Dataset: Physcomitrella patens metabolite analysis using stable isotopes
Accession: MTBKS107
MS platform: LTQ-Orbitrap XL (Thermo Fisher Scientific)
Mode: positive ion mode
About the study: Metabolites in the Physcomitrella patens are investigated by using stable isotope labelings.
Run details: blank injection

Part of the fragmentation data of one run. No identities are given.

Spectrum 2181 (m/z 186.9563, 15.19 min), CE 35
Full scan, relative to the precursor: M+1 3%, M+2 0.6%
peak_mz	Abundance
97.031	17
115.027	30
124.950	23
128.986	9
143.060	24
145.944	100
163.983	9

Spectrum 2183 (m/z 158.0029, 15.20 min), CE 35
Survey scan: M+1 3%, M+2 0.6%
peak_mz	Abundance
107.034	31
117.055	100

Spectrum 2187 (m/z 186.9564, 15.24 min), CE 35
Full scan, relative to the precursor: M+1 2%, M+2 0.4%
peak_mz	Abundance
97.043	18
115.009	31
124.974	25
129.085	9
143.019	21
145.979	100
164.026	10

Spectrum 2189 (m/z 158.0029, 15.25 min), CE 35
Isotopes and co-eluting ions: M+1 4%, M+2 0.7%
peak_mz	Abundance
107.128	29
117.008	100

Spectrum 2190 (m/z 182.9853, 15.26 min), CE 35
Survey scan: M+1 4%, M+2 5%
peak_mz	Abundance
139.025	5
141.952	100

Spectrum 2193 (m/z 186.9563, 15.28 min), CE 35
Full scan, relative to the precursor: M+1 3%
peak_mz	Abundance
97.010	17
115.035	30
124.973	26
129.001	10
143.082	23
145.982	100
163.999	10

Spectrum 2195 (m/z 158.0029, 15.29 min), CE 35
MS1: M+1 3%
peak_mz	Abundance
107.055	30
117.055	100

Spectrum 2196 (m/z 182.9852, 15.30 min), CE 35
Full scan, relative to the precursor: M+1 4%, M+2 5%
peak_mz	Abundance
139.086	8
141.999	100

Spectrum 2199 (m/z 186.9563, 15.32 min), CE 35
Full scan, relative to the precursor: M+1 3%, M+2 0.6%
peak_mz	Abundance
97.090	16
114.992	31
125.061	23
129.072	9
143.062	23
145.978	100
164.021	7

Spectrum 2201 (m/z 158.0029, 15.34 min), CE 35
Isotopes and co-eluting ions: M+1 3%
peak_mz	Abundance
107.044	29
117.029	100
149.044	3

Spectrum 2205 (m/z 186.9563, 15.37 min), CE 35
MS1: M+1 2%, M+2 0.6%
peak_mz	Abundance
97.049	18
115.104	29
125.079	24
129.008	9
142.909	24
146.032	100
164.004	9

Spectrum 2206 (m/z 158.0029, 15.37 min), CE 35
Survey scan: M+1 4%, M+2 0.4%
peak_mz	Abundance
107.044	29
117.024	100
149.148	3

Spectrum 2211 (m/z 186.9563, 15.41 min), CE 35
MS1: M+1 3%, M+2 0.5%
peak_mz	Abundance
97.055	17
114.995	30
124.999	23
129.046	9
142.921	25
145.941	100
163.901	9

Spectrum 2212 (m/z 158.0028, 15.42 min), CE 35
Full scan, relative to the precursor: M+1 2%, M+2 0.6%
peak_mz	Abundance
107.062	30
117.021	100
149.058	3

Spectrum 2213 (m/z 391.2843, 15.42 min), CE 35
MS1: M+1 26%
peak_mz	Abundance
149.034	100
167.068	20
278.849	30

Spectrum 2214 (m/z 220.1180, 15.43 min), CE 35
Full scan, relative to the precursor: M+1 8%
peak_mz	Abundance
90.127	37
116.127	6
147.945	7
174.103	6
175.865	6
179.048	4
184.095	29
202.199	100

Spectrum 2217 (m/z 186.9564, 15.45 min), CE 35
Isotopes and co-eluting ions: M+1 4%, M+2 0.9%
peak_mz	Abundance
97.027	16
115.004	30
124.997	24
129.083	9
142.982	21
145.956	100
163.984	10

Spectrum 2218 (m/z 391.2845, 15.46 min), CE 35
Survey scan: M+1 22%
peak_mz	Abundance
149.058	100
167.035	26
279.016	31

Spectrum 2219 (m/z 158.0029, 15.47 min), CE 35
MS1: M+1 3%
peak_mz	Abundance
107.138	28
117.026	100

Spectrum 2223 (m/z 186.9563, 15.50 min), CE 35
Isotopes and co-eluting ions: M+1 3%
peak_mz	Abundance
97.043	17
114.997	30
124.974	24
128.998	8
143.129	20
145.985	100
163.959	9

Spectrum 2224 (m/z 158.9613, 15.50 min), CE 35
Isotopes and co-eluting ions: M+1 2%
peak_mz	Abundance
97.064	100
101.042	3
114.959	19
117.093	10
118.118	11
129.000	8

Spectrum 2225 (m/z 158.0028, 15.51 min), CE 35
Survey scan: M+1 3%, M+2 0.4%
peak_mz	Abundance
107.003	29
117.029	100

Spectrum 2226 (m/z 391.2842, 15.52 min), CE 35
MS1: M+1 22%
peak_mz	Abundance
149.152	100
167.146	23
278.839	26

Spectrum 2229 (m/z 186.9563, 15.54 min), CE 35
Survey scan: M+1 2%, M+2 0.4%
peak_mz	Abundance
97.079	18
115.079	31
125.027	24
129.027	10
142.908	25
145.959	100
163.983	10

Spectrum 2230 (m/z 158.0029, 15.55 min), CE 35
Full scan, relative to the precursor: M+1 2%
peak_mz	Abundance
107.036	30
117.000	100

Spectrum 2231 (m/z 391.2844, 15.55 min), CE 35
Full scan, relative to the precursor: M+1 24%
peak_mz	Abundance
149.092	100
167.012	19
259.912	4
260.719	5
279.103	24

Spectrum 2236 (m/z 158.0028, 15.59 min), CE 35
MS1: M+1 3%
peak_mz	Abundance
107.069	31
117.024	100

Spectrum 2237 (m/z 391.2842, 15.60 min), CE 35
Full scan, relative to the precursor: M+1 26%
peak_mz	Abundance
149.043	100
167.044	18
260.212	6
279.053	23

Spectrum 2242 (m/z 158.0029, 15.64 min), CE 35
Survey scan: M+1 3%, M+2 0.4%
peak_mz	Abundance
107.147	28
117.056	100

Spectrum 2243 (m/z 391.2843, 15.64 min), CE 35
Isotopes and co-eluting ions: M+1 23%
peak_mz	Abundance
149.082	100
167.014	21
230.179	4
260.215	6
278.188	4
279.008	31

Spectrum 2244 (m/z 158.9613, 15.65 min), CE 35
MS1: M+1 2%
peak_mz	Abundance
97.031	100
107.105	3
115.005	19
117.073	11
118.085	10
129.064	8

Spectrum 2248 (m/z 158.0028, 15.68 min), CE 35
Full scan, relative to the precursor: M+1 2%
peak_mz	Abundance
107.056	31
117.070	100

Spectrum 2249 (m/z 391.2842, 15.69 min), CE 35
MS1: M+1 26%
peak_mz	Abundance
149.068	100
167.110	19
230.176	7
278.858	31

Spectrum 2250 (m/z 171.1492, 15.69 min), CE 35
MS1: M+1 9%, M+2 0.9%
peak_mz	Abundance
72.102	100
93.124	6
111.086	5
113.054	3
126.080	3
129.144	7
130.159	17
139.111	16
153.094	43

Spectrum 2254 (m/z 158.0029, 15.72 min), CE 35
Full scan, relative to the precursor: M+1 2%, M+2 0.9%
peak_mz	Abundance
107.048	27
117.033	100

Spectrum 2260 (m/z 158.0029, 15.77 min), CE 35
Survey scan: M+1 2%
peak_mz	Abundance
107.092	27
117.026	100

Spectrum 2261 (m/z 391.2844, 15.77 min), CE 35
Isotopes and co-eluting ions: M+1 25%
peak_mz	Abundance
149.095	100
166.968	27
278.989	32
372.947	4

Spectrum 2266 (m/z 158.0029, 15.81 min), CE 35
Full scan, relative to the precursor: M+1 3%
peak_mz	Abundance
107.047	30
117.038	100

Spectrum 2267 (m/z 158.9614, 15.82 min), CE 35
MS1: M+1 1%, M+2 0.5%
peak_mz	Abundance
97.032	100
100.940	3
107.018	4
114.975	19
117.049	15
118.068	9
129.047	8

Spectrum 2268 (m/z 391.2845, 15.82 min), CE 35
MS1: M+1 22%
peak_mz	Abundance
149.084	100
167.084	22
259.756	6
278.996	32

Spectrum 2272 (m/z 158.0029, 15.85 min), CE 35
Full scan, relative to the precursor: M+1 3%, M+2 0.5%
peak_mz	Abundance
107.065	28
117.036	100

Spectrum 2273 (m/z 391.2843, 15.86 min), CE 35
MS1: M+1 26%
peak_mz	Abundance
149.112	100
167.077	24
279.023	27

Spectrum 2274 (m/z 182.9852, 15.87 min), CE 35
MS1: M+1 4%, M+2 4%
peak_mz	Abundance
139.086	5
142.001	100

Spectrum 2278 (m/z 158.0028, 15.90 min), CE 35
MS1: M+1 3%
peak_mz	Abundance
107.061	27
117.018	100

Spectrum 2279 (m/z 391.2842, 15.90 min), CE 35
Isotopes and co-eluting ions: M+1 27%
peak_mz	Abundance
149.038	100
167.070	25
260.125	8
260.899	4
278.831	30

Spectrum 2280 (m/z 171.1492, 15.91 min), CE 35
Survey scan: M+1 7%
peak_mz	Abundance
77.068	8
113.013	9
130.123	79
135.165	32
143.038	42
149.948	14
153.060	100
155.957	5
156.902	14
162.885	6

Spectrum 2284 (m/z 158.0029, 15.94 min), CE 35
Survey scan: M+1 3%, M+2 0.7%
peak_mz	Abundance
107.032	29
117.030	100

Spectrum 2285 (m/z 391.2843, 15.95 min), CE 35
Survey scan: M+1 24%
peak_mz	Abundance
149.044	100
167.080	25
278.990	29

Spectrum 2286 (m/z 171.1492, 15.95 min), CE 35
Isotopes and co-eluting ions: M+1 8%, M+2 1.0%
peak_mz	Abundance
89.114	100
130.002	4
153.131	7

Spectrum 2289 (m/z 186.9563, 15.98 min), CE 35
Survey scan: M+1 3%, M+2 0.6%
peak_mz	Abundance
97.126	16
114.986	30
125.084	23
129.001	9
142.898	23
145.937	100
163.968	9

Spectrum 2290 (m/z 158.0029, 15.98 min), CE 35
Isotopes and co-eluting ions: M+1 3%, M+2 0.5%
peak_mz	Abundance
107.036	29
117.057	100

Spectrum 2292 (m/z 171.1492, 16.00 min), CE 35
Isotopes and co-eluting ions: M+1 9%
peak_mz	Abundance
77.077	7
96.961	11
109.124	10
113.852	7
125.163	8
126.127	6
127.076	11
130.097	49
145.116	4
150.170	6
153.193	100

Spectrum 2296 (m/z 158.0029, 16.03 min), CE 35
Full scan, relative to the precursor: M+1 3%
peak_mz	Abundance
106.995	29
117.039	100

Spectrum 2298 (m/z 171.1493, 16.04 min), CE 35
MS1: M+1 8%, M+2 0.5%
peak_mz	Abundance
93.079	12
99.110	3
107.137	3
114.929	5
116.971	3
129.113	19
130.024	53
135.144	17
143.119	15
153.170	100

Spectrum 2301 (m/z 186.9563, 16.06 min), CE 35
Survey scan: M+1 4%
peak_mz	Abundance
97.031	18
115.029	33
124.981	24
129.076	9
143.023	24
145.977	100
163.902	11

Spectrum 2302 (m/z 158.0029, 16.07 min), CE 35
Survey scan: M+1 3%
peak_mz	Abundance
107.121	28
117.040	100

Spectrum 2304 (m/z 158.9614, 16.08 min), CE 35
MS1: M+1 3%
peak_mz	Abundance
97.039	100
100.975	3
107.011	5
115.047	21
117.084	15
118.058	10
128.962	8

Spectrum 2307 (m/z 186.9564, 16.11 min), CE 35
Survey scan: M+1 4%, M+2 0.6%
peak_mz	Abundance
97.104	17
115.085	31
125.082	25
129.063	9
142.912	24
145.932	100
163.912	8

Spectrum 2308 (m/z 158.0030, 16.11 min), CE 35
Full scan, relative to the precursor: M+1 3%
peak_mz	Abundance
107.061	31
117.028	100

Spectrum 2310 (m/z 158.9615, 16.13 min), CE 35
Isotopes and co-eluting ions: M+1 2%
peak_mz	Abundance
97.020	100
107.098	3
115.114	19
117.084	10
118.043	10
129.050	8
